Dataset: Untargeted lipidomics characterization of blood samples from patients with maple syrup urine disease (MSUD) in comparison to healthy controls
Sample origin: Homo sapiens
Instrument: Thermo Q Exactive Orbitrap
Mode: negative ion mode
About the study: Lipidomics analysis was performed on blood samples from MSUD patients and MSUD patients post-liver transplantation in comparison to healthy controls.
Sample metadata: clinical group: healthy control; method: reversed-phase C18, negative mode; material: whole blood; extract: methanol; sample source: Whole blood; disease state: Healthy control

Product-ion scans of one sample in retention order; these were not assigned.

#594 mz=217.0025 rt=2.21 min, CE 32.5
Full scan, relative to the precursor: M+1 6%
| m/z | I(rel) (%) |
| ----- | ----- |
| 59.0122 | 100 |
| 84.9462 | 2 |
| 113.1354 | 3 |
| 174.9914 | 35 |
| 217.0026 | 27 |

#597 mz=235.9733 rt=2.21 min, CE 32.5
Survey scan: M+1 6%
| m/z | I(rel) (%) |
| ----- | ----- |
| 59.0123 | 100 |
| 60.0158 | 4 |
| 79.9381 | 6 |
| 132.0481 | 4 |
| 190.1983 | 2 |
| 191.9828 | 6 |

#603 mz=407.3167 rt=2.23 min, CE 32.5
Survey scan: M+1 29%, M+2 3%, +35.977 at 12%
| m/z | I(rel) (%) |
| ----- | ----- |
| 95.0489 | 11 |
| 139.0387 | 100 |
| 389.2546 | 2 |

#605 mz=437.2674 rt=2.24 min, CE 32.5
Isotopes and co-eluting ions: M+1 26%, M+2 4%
| m/z | I(rel) (%) |
| ----- | ----- |
| 68.0296 | 2 |
| 78.9574 | 27 |
| 152.9946 | 100 |
| 437.2664 | 4 |

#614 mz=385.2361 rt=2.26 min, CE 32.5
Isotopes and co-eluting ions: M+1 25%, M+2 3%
| m/z | I(rel) (%) |
| ----- | ----- |
| 59.0123 | 36 |
| 78.1135 | 9 |
| 259.2430 | 15 |
| 303.2328 | 100 |

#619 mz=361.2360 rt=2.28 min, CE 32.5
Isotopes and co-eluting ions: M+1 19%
| m/z | I(rel) (%) |
| ----- | ----- |
| 59.0123 | 21 |
| 279.2328 | 100 |
| 361.2365 | 4 |

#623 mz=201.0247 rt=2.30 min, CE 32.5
| m/z | I(rel) (%) |
| ----- | ----- |
| 59.0123 | 100 |
| 87.0072 | 4 |
| 157.0348 | 8 |
| 159.0139 | 3 |
| 201.0246 | 19 |

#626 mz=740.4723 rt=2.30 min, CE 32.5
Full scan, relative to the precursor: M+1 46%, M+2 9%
| m/z | I(rel) (%) |
| ----- | ----- |
| 59.0123 | 11 |
| 69.0434 | 6 |
| 171.1017 | 100 |
| 185.1176 | 11 |
| 220.2221 | 6 |
| 255.2066 | 6 |
| 255.2331 | 38 |
| 374.7125 | 7 |
| 400.1015 | 8 |

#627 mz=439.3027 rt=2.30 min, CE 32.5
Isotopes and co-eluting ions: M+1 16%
| m/z | I(rel) (%) |
| ----- | ----- |
| 59.0124 | 13 |
| 78.9574 | 95 |
| 111.9471 | 12 |
| 120.1262 | 10 |
| 140.0105 | 77 |
| 143.1087 | 11 |
| 152.8848 | 12 |
| 216.9273 | 11 |
| 218.0455 | 13 |
| 378.2487 | 32 |
| 396.7772 | 13 |
| 439.3012 | 100 |

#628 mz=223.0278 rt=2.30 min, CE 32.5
| m/z | I(rel) (%) |
| ----- | ----- |
| 59.0122 | 24 |
| 141.0155 | 3 |
| 223.0278 | 100 |

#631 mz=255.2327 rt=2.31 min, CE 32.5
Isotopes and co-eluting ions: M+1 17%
| m/z | I(rel) (%) |
| ----- | ----- |
| 255.2329 | 100 |
| 255.2880 | 1 |

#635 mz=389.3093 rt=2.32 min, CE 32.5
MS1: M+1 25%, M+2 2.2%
| m/z | I(rel) (%) |
| ----- | ----- |
| 59.0123 | 100 |

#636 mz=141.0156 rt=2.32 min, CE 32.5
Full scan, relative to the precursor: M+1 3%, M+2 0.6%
| m/z | I(rel) (%) |
| ----- | ----- |
| 59.0122 | 100 |

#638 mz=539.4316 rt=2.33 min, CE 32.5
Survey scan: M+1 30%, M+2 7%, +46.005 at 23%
| m/z | I(rel) (%) |
| ----- | ----- |
| 246.7345 | 16 |
| 271.7882 | 13 |
| 315.2543 | 100 |
| 451.5083 | 13 |
| 539.4346 | 59 |

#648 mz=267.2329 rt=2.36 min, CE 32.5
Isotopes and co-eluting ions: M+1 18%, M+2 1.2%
| m/z | I(rel) (%) |
| ----- | ----- |
| 91.5664 | 4 |
| 103.7821 | 1 |
| 124.8819 | 1 |
| 226.0015 | 1 |
| 267.2330 | 100 |

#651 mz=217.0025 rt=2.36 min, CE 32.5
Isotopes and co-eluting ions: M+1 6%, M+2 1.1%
| m/z | I(rel) (%) |
| ----- | ----- |
| 59.0123 | 100 |
| 75.0315 | 3 |
| 77.9839 | 3 |
| 113.9846 | 3 |
| 132.9804 | 4 |
| 135.8536 | 3 |
| 145.0766 | 3 |
| 174.9917 | 45 |
| 214.9057 | 3 |
| 217.0025 | 24 |

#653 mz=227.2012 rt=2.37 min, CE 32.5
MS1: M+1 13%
| m/z | I(rel) (%) |
| ----- | ----- |
| 52.9796 | 3 |
| 60.0017 | 2 |
| 148.8870 | 3 |
| 227.2012 | 100 |

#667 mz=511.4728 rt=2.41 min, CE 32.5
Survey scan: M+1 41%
| m/z | I(rel) (%) |
| ----- | ----- |
| 255.2327 | 100 |

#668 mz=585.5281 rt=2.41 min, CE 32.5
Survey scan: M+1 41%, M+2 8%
| m/z | I(rel) (%) |
| ----- | ----- |
| 61.9867 | 4 |
| 255.2327 | 100 |
| 283.2646 | 3 |
| 284.2679 | 5 |
| 285.2708 | 4 |
| 286.2732 | 3 |

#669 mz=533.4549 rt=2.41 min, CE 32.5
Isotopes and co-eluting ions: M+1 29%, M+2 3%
| m/z | I(rel) (%) |
| ----- | ----- |
| 255.2328 | 100 |
| 533.4551 | 9 |

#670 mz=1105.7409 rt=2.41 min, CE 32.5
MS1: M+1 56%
| m/z | I(rel) (%) |
| ----- | ----- |
| 78.9577 | 6 |
| 100.8927 | 6 |
| 283.2639 | 100 |
| 312.8783 | 6 |
| 322.9077 | 6 |
| 368.7945 | 7 |
| 508.3407 | 70 |

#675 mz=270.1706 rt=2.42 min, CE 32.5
| m/z | I(rel) (%) |
| ----- | ----- |
| 51.6383 | 32 |
| 58.1502 | 35 |
| 68.1627 | 39 |
| 91.5685 | 100 |
| 96.7449 | 45 |
| 102.8162 | 42 |
| 147.7588 | 38 |
| 179.7115 | 48 |
| 181.2275 | 50 |
| 216.8912 | 44 |

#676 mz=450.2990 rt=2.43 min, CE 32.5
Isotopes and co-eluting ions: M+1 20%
| m/z | I(rel) (%) |
| ----- | ----- |
| 75.0013 | 9 |
| 78.9575 | 100 |
| 97.9403 | 9 |
| 140.0101 | 59 |
| 196.0373 | 82 |
| 250.1436 | 12 |
| 253.2534 | 41 |
| 450.2992 | 75 |

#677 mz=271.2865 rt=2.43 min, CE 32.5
| m/z | I(rel) (%) |
| ----- | ----- |
| 58.0275 | 2 |
| 67.0999 | 3 |
| 74.9323 | 3 |
| 150.0332 | 3 |
| 271.2865 | 100 |

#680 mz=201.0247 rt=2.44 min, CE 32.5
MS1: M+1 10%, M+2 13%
| m/z | I(rel) (%) |
| ----- | ----- |
| 59.0123 | 100 |
| 87.0072 | 4 |
| 157.0347 | 9 |
| 159.0142 | 4 |
| 201.0247 | 19 |

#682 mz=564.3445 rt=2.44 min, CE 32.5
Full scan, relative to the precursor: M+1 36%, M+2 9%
| m/z | I(rel) (%) |
| ----- | ----- |
| 50.9203 | 15 |
| 53.9795 | 18 |
| 88.0191 | 21 |
| 115.1357 | 20 |
| 190.0715 | 19 |
| 203.8717 | 20 |
| 344.7645 | 18 |
| 363.0807 | 23 |
| 564.3411 | 100 |

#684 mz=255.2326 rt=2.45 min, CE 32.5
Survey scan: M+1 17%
| m/z | I(rel) (%) |
| ----- | ----- |
| 255.2327 | 100 |

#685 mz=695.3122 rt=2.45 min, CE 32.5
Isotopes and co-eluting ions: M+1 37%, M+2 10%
| m/z | I(rel) (%) |
| ----- | ----- |
| 59.0123 | 100 |
| 78.9574 | 3 |
| 695.3118 | 10 |

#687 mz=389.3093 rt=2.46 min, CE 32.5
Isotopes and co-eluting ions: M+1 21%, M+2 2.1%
| m/z | I(rel) (%) |
| ----- | ----- |
| 59.0123 | 100 |

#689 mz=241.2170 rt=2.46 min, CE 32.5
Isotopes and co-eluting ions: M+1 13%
| m/z | I(rel) (%) |
| ----- | ----- |
| 59.0123 | 3 |
| 70.0988 | 3 |
| 109.8635 | 3 |
| 225.0263 | 7 |
| 241.2170 | 100 |

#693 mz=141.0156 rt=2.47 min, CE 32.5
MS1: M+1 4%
| m/z | I(rel) (%) |
| ----- | ----- |
| 59.0122 | 100 |

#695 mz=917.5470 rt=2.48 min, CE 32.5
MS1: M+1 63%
| m/z | I(rel) (%) |
| ----- | ----- |
| 281.2485 | 100 |
| 917.5508 | 2 |

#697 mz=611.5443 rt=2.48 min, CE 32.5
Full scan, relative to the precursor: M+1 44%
| m/z | I(rel) (%) |
| ----- | ----- |
| 281.2485 | 100 |

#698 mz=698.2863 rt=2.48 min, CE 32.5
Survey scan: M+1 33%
| m/z | I(rel) (%) |
| ----- | ----- |
| 59.0124 | 7 |
| 61.9868 | 100 |
| 63.0598 | 3 |
| 74.0755 | 4 |
| 81.8746 | 4 |
| 104.0856 | 4 |
| 424.4987 | 5 |
| 624.0562 | 4 |

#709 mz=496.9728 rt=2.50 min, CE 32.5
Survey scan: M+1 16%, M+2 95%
| m/z | I(rel) (%) |
| ----- | ----- |
| 52.3351 | 4 |
| 59.0123 | 100 |
| 59.3984 | 5 |
| 64.0620 | 6 |
| 66.1844 | 6 |
| 74.8391 | 5 |
| 84.6711 | 6 |
| 90.8067 | 6 |
| 91.5646 | 6 |
| 106.2081 | 6 |
| 110.4725 | 6 |
| 116.2382 | 7 |
| 208.6258 | 6 |
| 212.8677 | 6 |

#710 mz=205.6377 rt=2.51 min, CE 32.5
| m/z | I(rel) (%) |
| ----- | ----- |
| 54.9275 | 94 |
| 79.8848 | 94 |
| 96.0533 | 100 |
| 107.1392 | 96 |

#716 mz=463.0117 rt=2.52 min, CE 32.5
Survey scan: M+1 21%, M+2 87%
| m/z | I(rel) (%) |
| ----- | ----- |
| 53.0624 | 5 |
| 56.9715 | 4 |
| 59.0123 | 100 |
| 257.7304 | 6 |
| 260.1231 | 7 |
| 343.8793 | 7 |
| 390.7271 | 6 |
| 407.6561 | 7 |

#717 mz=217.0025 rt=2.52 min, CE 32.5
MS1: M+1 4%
| m/z | I(rel) (%) |
| ----- | ----- |
| 50.9611 | 3 |
| 59.0123 | 100 |
| 63.9438 | 3 |
| 71.0598 | 3 |
| 103.1335 | 3 |
| 158.1482 | 3 |
| 174.9915 | 44 |
| 191.0943 | 3 |
| 217.0027 | 24 |

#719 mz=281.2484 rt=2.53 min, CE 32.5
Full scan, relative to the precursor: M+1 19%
| m/z | I(rel) (%) |
| ----- | ----- |
| 281.2484 | 100 |

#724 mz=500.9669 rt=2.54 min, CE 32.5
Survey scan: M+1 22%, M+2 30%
| m/z | I(rel) (%) |
| ----- | ----- |
| 57.9772 | 8 |
| 59.0123 | 100 |
| 157.9630 | 10 |
| 196.9039 | 10 |
| 281.8906 | 10 |

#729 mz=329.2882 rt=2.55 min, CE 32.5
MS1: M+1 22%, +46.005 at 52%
| m/z | I(rel) (%) |
| ----- | ----- |
| 74.9892 | 11 |
| 269.2485 | 4 |
| 311.2777 | 13 |
| 329.2882 | 100 |

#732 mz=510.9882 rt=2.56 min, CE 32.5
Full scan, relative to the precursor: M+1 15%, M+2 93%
| m/z | I(rel) (%) |
| ----- | ----- |
| 59.0122 | 100 |
| 96.0523 | 5 |
| 136.9276 | 5 |
| 279.1683 | 5 |
| 294.0040 | 6 |
| 330.2184 | 6 |

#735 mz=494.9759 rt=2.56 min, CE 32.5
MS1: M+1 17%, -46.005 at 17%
| m/z | I(rel) (%) |
| ----- | ----- |
| 59.0123 | 100 |
| 216.7576 | 12 |
| 293.3620 | 12 |
| 435.3502 | 16 |

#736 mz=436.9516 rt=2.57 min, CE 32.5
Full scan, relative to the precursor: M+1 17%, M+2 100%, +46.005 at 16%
| m/z | I(rel) (%) |
| ----- | ----- |
| 52.1936 | 24 |
| 59.0123 | 42 |
| 61.8256 | 25 |
| 71.2787 | 25 |
| 91.5660 | 100 |
| 93.3953 | 27 |
| 96.7425 | 27 |
| 101.2206 | 27 |
| 110.2161 | 29 |
| 125.8902 | 24 |
| 132.4191 | 29 |
| 141.2182 | 24 |
| 141.5274 | 24 |
| 164.7446 | 30 |

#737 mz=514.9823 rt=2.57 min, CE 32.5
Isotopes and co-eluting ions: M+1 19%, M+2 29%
| m/z | I(rel) (%) |
| ----- | ----- |
| 50.1659 | 6 |
| 56.6359 | 7 |
| 59.0122 | 100 |
| 61.9867 | 12 |
| 81.3623 | 7 |
| 88.4068 | 8 |
| 91.5643 | 14 |
| 91.5690 | 16 |
| 122.6491 | 9 |
| 185.6129 | 10 |
| 214.3461 | 9 |
| 235.1518 | 9 |

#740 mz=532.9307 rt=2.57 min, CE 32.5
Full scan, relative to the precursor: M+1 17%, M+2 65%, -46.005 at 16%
| m/z | I(rel) (%) |
| ----- | ----- |
| 59.0123 | 100 |
| 73.6704 | 9 |
| 84.6929 | 8 |
| 88.5080 | 9 |
| 91.5666 | 11 |
| 91.5767 | 9 |
| 118.3792 | 10 |
| 146.1740 | 9 |
| 294.3313 | 10 |

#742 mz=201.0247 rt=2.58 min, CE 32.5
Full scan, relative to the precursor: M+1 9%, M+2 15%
| m/z | I(rel) (%) |
| ----- | ----- |
| 59.0123 | 100 |
| 87.0073 | 3 |
| 157.0345 | 9 |
| 159.0141 | 3 |
| 201.0247 | 22 |

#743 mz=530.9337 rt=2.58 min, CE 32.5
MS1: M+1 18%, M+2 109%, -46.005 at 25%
| m/z | I(rel) (%) |
| ----- | ----- |
| 53.6111 | 14 |
| 58.1924 | 15 |
| 59.0123 | 100 |
| 62.9826 | 16 |
| 65.2460 | 17 |
| 87.8725 | 15 |
| 89.2106 | 16 |
| 89.3997 | 15 |
| 91.5651 | 50 |
| 91.5704 | 18 |
| 158.4743 | 16 |
| 345.5602 | 17 |

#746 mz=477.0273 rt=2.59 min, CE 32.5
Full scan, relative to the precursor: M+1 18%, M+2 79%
| m/z | I(rel) (%) |
| ----- | ----- |
| 59.0122 | 100 |
| 145.9715 | 3 |
| 209.7612 | 3 |
| 300.3038 | 3 |

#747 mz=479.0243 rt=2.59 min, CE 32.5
| m/z | I(rel) (%) |
| ----- | ----- |
| 59.0122 | 100 |
| 71.0245 | 3 |
| 96.9585 | 22 |
| 174.0417 | 4 |
| 229.1902 | 4 |
| 366.0283 | 4 |

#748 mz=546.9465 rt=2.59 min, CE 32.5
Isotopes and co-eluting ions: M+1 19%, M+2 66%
| m/z | I(rel) (%) |
| ----- | ----- |
| 55.0640 | 7 |
| 59.0122 | 100 |
| 71.0668 | 9 |
| 177.8635 | 10 |
| 227.1690 | 10 |
| 246.2553 | 11 |

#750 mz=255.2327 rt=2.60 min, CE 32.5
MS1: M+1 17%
| m/z | I(rel) (%) |
| ----- | ----- |
| 255.2327 | 100 |
| 255.2879 | 1 |

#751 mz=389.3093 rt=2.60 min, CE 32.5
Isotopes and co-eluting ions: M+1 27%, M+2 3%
| m/z | I(rel) (%) |
| ----- | ----- |
| 59.0122 | 100 |
| 91.5656 | 2 |

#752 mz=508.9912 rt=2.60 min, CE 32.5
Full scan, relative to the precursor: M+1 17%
| m/z | I(rel) (%) |
| ----- | ----- |
| 59.0123 | 100 |
| 78.0509 | 7 |
| 82.0769 | 7 |
| 104.9226 | 8 |
| 188.2054 | 10 |
| 209.9717 | 8 |
| 241.7907 | 10 |
| 252.7775 | 8 |
| 340.3095 | 8 |
| 408.3009 | 9 |

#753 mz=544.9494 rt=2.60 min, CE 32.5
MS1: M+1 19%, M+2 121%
| m/z | I(rel) (%) |
| ----- | ----- |
| 59.0123 | 100 |
| 91.5656 | 20 |
| 92.2587 | 10 |
| 135.1815 | 11 |
| 149.7047 | 11 |
| 179.5522 | 11 |
| 336.8283 | 12 |
| 471.8329 | 12 |

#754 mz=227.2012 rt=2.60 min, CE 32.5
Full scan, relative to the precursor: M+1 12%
| m/z | I(rel) (%) |
| ----- | ----- |
| 57.2915 | 3 |
| 61.2669 | 3 |
| 63.4241 | 2 |
| 227.2011 | 100 |

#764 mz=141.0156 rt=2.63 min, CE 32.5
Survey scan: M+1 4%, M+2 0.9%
| m/z | I(rel) (%) |
| ----- | ----- |
| 59.0123 | 100 |

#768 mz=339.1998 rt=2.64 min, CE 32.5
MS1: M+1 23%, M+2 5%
| m/z | I(rel) (%) |
| ----- | ----- |
| 183.0106 | 9 |
| 244.2303 | 2 |
| 244.9976 | 2 |
| 278.2152 | 2 |
| 310.1508 | 2 |
| 339.1998 | 100 |

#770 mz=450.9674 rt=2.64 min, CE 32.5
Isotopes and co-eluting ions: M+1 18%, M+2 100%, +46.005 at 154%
| m/z | I(rel) (%) |
| ----- | ----- |
| 55.9673 | 62 |
| 77.9625 | 56 |
| 139.0751 | 72 |
| 214.0060 | 67 |
| 289.7285 | 75 |
| 336.8997 | 65 |
| 371.7860 | 67 |
| 407.3529 | 100 |
| 433.7943 | 62 |
| 448.2199 | 70 |

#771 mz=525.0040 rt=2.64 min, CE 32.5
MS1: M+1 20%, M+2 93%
| m/z | I(rel) (%) |
| ----- | ----- |
| 59.0123 | 100 |
| 125.0217 | 7 |
| 434.7000 | 7 |
| 507.6768 | 7 |

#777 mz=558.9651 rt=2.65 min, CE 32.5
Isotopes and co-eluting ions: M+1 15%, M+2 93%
| m/z | I(rel) (%) |
| ----- | ----- |
| 59.0122 | 100 |
| 63.9330 | 12 |
| 103.0387 | 15 |
| 395.7933 | 14 |
| 471.7713 | 14 |

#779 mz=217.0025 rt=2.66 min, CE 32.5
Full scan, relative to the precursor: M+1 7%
| m/z | I(rel) (%) |
| ----- | ----- |
| 59.0123 | 100 |
| 174.9915 | 44 |
| 178.7906 | 3 |
| 217.0024 | 26 |

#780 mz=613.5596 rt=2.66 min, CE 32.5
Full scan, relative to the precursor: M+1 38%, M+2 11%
| m/z | I(rel) (%) |
| ----- | ----- |
| 283.2641 | 100 |

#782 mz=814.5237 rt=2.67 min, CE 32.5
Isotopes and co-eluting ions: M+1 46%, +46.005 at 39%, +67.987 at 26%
| m/z | I(rel) (%) |
| ----- | ----- |
| 78.9574 | 100 |
| 236.2941 | 43 |
| 255.2330 | 98 |
| 283.2627 | 75 |
| 353.2338 | 50 |
| 480.9906 | 48 |

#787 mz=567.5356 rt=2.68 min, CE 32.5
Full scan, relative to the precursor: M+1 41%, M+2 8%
| m/z | I(rel) (%) |
| ----- | ----- |
| 283.2641 | 100 |

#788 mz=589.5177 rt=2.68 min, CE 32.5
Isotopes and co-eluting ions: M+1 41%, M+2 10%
| m/z | I(rel) (%) |
| ----- | ----- |
| 283.2642 | 100 |
| 589.5168 | 7 |

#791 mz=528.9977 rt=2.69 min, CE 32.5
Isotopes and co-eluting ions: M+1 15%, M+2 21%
| m/z | I(rel) (%) |
| ----- | ----- |
| 56.8998 | 5 |
| 59.0123 | 100 |
| 240.3018 | 7 |
| 283.2655 | 11 |
| 486.5732 | 9 |

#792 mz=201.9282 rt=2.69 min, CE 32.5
| m/z | I(rel) (%) |
| ----- | ----- |
| 54.0410 | 8 |
| 59.0123 | 100 |
| 60.0155 | 9 |
| 66.0341 | 6 |
| 112.1227 | 7 |
| 141.9040 | 9 |

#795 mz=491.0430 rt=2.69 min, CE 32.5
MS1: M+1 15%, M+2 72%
| m/z | I(rel) (%) |
| ----- | ----- |
| 59.0123 | 100 |
| 74.0683 | 4 |
| 79.2073 | 5 |
| 87.7772 | 4 |
| 91.8374 | 5 |
| 109.5370 | 5 |
| 130.3018 | 5 |
| 327.5671 | 5 |

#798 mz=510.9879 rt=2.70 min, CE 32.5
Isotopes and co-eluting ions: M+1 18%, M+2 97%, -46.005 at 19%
| m/z | I(rel) (%) |
| ----- | ----- |
| 59.0122 | 100 |
| 91.5620 | 7 |
| 91.5680 | 24 |
| 93.2269 | 5 |
| 433.2798 | 5 |

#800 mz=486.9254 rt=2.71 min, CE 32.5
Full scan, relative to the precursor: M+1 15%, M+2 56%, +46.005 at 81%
| m/z | I(rel) (%) |
| ----- | ----- |
| 53.5844 | 15 |
| 60.7678 | 18 |
| 74.2474 | 18 |
| 74.3904 | 16 |
| 76.4076 | 17 |
| 82.2637 | 22 |
| 91.5668 | 100 |
| 93.6325 | 23 |
| 131.9869 | 20 |
| 148.9296 | 22 |
| 156.1599 | 21 |

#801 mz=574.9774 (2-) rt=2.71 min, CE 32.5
| m/z | I(rel) (%) |
| ----- | ----- |
| 83.0576 | 65 |
| 91.5678 | 100 |
| 100.6777 | 68 |
| 163.7182 | 72 |
| 203.2923 | 85 |
| 241.8016 | 71 |
| 245.5967 | 64 |

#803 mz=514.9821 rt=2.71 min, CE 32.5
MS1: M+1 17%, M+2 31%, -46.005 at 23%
| m/z | I(rel) (%) |
| ----- | ----- |
| 59.0123 | 100 |
| 185.8055 | 9 |
| 195.1439 | 8 |
| 214.8940 | 9 |
| 279.0342 | 10 |
| 337.7277 | 9 |

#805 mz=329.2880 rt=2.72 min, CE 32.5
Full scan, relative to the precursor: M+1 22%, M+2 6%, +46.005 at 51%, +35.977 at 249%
| m/z | I(rel) (%) |
| ----- | ----- |
| 65.0789 | 3 |
| 74.9892 | 11 |
| 96.9892 | 3 |
| 188.2205 | 4 |
| 218.7950 | 4 |
| 311.2772 | 7 |
| 329.2880 | 100 |

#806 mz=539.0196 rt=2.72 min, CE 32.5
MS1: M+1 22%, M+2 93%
| m/z | I(rel) (%) |
| ----- | ----- |
| 59.0123 | 100 |
| 70.3215 | 6 |
| 70.9724 | 6 |
| 83.7623 | 5 |
| 98.0791 | 5 |
| 105.7006 | 6 |
| 152.3959 | 6 |
| 203.3177 | 6 |
| 244.5253 | 6 |

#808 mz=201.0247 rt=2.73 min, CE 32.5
| m/z | I(rel) (%) |
| ----- | ----- |
| 59.0122 | 100 |
| 87.0071 | 4 |
| 157.0339 | 7 |
| 159.0140 | 3 |
| 201.0247 | 19 |

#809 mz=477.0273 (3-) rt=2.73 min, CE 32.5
| m/z | I(rel) (%) |
| ----- | ----- |
| 118.3348 | 67 |
| 222.7363 | 81 |
| 372.3592 | 94 |
| 409.9792 | 100 |
| 495.8323 | 90 |

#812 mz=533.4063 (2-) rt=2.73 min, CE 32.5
| m/z | I(rel) (%) |
| ----- | ----- |
| 106.8578 | 4 |
| 115.5856 | 4 |
| 200.0882 | 5 |
| 212.0256 | 5 |
| 219.0876 | 11 |
| 223.0386 | 4 |
| 227.3086 | 5 |
| 269.3688 | 4 |
| 387.2737 | 7 |
| 442.6406 | 5 |
| 457.3559 | 12 |
| 473.3854 | 100 |
| 832.3096 | 5 |
| 955.7134 | 5 |

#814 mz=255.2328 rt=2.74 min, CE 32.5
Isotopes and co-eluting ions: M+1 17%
| m/z | I(rel) (%) |
| ----- | ----- |
| 255.1768 | 1 |
| 255.1900 | 1 |
| 255.2327 | 100 |
| 255.2880 | 1 |

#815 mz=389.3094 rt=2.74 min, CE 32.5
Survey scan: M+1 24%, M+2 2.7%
| m/z | I(rel) (%) |
| ----- | ----- |
| 59.0122 | 100 |

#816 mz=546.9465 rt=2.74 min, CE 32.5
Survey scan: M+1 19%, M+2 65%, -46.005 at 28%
| m/z | I(rel) (%) |
| ----- | ----- |
| 54.9576 | 6 |
| 59.0123 | 100 |
| 83.9653 | 7 |
| 140.1480 | 8 |
| 337.3531 | 9 |

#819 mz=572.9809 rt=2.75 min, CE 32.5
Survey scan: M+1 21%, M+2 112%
| m/z | I(rel) (%) |
| ----- | ----- |
| 59.0122 | 100 |
| 110.9488 | 10 |
| 392.2851 | 10 |
| 481.1505 | 11 |
| 491.6961 | 12 |

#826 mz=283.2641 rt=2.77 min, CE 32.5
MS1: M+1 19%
| m/z | I(rel) (%) |
| ----- | ----- |
| 283.2641 | 100 |

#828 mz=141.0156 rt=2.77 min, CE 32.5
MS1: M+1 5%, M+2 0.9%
| m/z | I(rel) (%) |
| ----- | ----- |
| 59.0123 | 100 |

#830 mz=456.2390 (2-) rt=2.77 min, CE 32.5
| m/z | I(rel) (%) |
| ----- | ----- |
| 78.9575 | 69 |
| 91.5668 | 78 |
| 96.9680 | 34 |
| 97.2974 | 11 |
| 103.2585 | 13 |
| 116.3551 | 11 |
| 146.8797 | 13 |
| 152.9951 | 22 |
| 163.5563 | 13 |
| 172.6100 | 13 |
| 241.0117 | 68 |
| 255.2322 | 52 |
| 279.2328 | 100 |
| 887.3997 | 14 |

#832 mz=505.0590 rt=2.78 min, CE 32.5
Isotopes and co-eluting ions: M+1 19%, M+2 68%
| m/z | I(rel) (%) |
| ----- | ----- |
| 52.7459 | 4 |
| 53.9321 | 4 |
| 59.0123 | 100 |
| 80.5329 | 5 |
| 91.5675 | 6 |
| 122.7509 | 5 |
| 141.4216 | 5 |

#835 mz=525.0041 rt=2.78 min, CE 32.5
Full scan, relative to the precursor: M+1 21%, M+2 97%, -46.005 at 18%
| m/z | I(rel) (%) |
| ----- | ----- |
| 59.0123 | 100 |
| 67.0888 | 5 |
| 171.8537 | 7 |
| 274.9295 | 5 |
| 314.2330 | 6 |
| 504.3048 | 6 |

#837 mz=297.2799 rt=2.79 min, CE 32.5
| m/z | I(rel) (%) |
| ----- | ----- |
| 183.0112 | 11 |
| 297.2794 | 100 |

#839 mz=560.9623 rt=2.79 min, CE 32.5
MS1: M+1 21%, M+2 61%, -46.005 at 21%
| m/z | I(rel) (%) |
| ----- | ----- |
| 59.0123 | 100 |
| 63.0411 | 10 |
| 75.0556 | 10 |
| 396.9324 | 12 |

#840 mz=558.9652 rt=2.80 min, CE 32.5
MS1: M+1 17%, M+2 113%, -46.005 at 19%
| m/z | I(rel) (%) |
| ----- | ----- |
| 59.0123 | 100 |
| 67.0658 | 8 |
| 95.0506 | 7 |
| 304.8257 | 9 |
| 332.6699 | 10 |

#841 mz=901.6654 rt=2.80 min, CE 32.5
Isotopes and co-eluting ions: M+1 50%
| m/z | I(rel) (%) |
| ----- | ----- |
| 78.9575 | 100 |
| 122.9839 | 9 |
| 151.9100 | 7 |
| 157.8764 | 5 |
| 168.0422 | 84 |
| 733.5554 | 6 |
| 827.6307 | 79 |
